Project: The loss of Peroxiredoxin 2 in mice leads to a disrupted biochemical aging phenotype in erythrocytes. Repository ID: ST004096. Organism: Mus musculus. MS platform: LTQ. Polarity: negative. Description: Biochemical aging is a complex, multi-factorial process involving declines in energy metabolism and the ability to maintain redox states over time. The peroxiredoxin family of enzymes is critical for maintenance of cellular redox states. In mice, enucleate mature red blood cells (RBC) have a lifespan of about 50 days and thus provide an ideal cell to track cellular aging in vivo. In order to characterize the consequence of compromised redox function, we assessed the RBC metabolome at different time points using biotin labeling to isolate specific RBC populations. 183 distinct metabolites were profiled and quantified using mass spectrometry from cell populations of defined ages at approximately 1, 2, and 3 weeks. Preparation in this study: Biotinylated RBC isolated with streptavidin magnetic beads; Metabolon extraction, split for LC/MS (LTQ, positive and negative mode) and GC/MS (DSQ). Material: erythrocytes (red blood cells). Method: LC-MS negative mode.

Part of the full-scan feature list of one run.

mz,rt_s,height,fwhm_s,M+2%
301.0,214,9.9e2,8,-
202.2,214,2.4e3,3,-
392.6,214,1.6e3,2,-
396.6,214,1.2e3,7,-
428.9,214,1.1e3,3,-
433.8,215,1.0e3,2,-
412.0,215,1.0e3,5,-
221.1,216,2.7e3,3,-
443.1,216,1.1e3,8,-
338.5,216,1.0e3,3,-
176.2,216,1.8e3,5,-
266.3,216,1.7e3,4,-
293.1,216,1.2e3,3,-
300.2,216,1.1e3,3,-
441.4,216,1.0e3,9,-
522.9,216,9.9e2,8,-
418.5,217,2.1e3,12,-
512.9,217,1.5e3,3,-
420.5,217,1.1e3,2,-
250.2,217,1.7e3,3,-
514.0,217,1.6e3,5,-
434.5,217,1.5e3,3,-
287.0,217,1.4e3,6,-
268.2,217,1.2e3,9,-
303.8,217,1.2e3,2,-
472.4,217,1.2e3,5,-
619.7,217,1.1e3,4,-
599.3,217,1.0e3,3,-
469.1,218,4.2e3,2,20
350.6,218,2.1e3,18,-
272.3,218,1.4e3,10,-
494.4,218,1.2e3,4,-
342.5,218,1.2e3,3,-
120.3,218,2.8e3,11,-
242.1,218,2.0e3,7,-
311.5,218,1.3e3,7,-
298.5,218,1.2e3,2,-
594.7,218,1.0e3,4,-
279.2,219,1.9e3,17,-
457.7,219,1.2e3,3,-
